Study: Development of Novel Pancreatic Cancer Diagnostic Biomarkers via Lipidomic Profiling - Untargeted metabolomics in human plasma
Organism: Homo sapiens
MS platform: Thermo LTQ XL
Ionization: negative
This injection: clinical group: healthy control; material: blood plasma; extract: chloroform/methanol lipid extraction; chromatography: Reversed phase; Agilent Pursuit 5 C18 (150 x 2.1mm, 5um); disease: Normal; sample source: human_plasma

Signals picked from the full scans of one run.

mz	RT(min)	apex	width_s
293.2	12.17	2.6e4	12
243.2	12.41	6.0e4	42
173.1	12.42	1.1e5	373
229.2	12.42	7.2e4	153
201.1	12.42	5.8e4	63
257.2	12.42	5.7e4	152
215.2	12.42	5.0e4	65
285.2	12.42	4.6e4	152
187.1	12.42	4.4e4	147
299.3	12.42	4.3e4	153
271.2	12.42	4.2e4	153
159.1	12.42	3.8e4	133
313.3	12.42	3.5e4	146
293.2	12.42	2.9e4	33
327.3	12.42	2.9e4	42
243.2	12.49	4.7e4	9
201.1	12.50	5.6e4	6
201.1	12.55	6.2e4	4
215.2	12.55	4.6e4	6
215.2	12.67	4.6e4	6
243.2	12.71	4.9e4	82
341.3	12.71	2.3e4	18
684.6	13.03	9.7e4	16
694.6	13.03	5.1e4	16
711.6	13.03	2.9e4	9
187.1	13.15	4.2e4	7
187.1	13.34	5.4e4	15
187.1	13.58	5.8e4	26
159.1	13.58	3.3e4	65
313.3	13.99	3.0e4	134
227.0	13.99	2.4e4	5
243.2	14.08	4.9e4	55
187.1	14.09	5.8e4	24
215.2	14.09	4.3e4	265
170.9	14.09	2.5e4	6
187.1	14.31	4.8e4	8
187.1	14.49	5.6e4	25
159.1	14.63	2.7e4	6
187.1	14.80	5.1e4	48
243.2	15.22	4.2e4	55
159.1	15.66	3.1e4	13
316.9	15.66	2.6e4	12
213.0	15.93	3.2e4	275
187.1	15.99	5.7e4	71
243.2	15.99	4.5e4	18
299.3	15.99	3.6e4	234
313.3	15.99	3.0e4	78
159.1	16.77	2.6e4	5
139.0	17.04	4.6e4	70
121.9	17.04	2.7e4	20
119.9	17.06	9.0e4	36
62.0	17.06	2.8e4	16
147.0	17.17	1.6e5	25
229.2	17.19	2.9e4	10
94.9	17.23	3.4e4	21
92.9	17.23	3.3e4	19
249.0	17.42	2.8e5	9
238.9	17.42	1.4e5	14
316.9	17.42	1.2e5	8
170.9	17.42	8.6e4	15
306.9	17.42	8.0e4	11
310.9	17.44	1.0e5	14
105.0	17.44	8.3e4	16
362.9	17.44	6.8e4	5
295.0	17.45	1.2e5	10
227.0	17.48	2.7e5	11
216.9	17.49	1.3e5	13
159.0	17.51	4.8e5	10
288.9	17.51	1.9e5	5
148.9	17.51	1.7e5	8
273.0	17.51	9.8e4	4
278.9	17.52	9.1e4	4
150.9	17.52	7.2e4	5
304.9	17.53	1.1e5	5
166.9	17.57	8.8e4	84
300.9	17.58	8.0e4	8
191.9	17.58	7.2e4	20
154.9	17.60	7.6e4	25
147.0	17.63	2.0e5	44
121.9	17.73	4.7e4	6
344.0	17.76	1.1e5	50
92.9	17.86	7.7e4	61
94.9	17.87	8.4e4	60
119.9	17.88	1.5e5	60
91.0	18.08	9.5e5	4
169.0	18.24	4.9e4	5
91.0	18.27	1.4e6	3
91.0	18.37	2.0e6	3
91.0	18.61	1.2e6	6
169.0	18.70	5.1e4	16
169.0	18.96	6.3e4	10
91.0	19.01	1.0e6	4
166.9	19.10	5.2e4	11
169.0	19.27	6.2e4	9
91.0	19.32	8.2e5	6
91.0	19.46	8.3e5	3
147.0	19.46	6.0e4	9
91.0	19.65	6.3e5	4
91.0	19.79	8.9e5	2
89.0	19.79	8.3e4	68
91.0	19.86	7.4e5	3
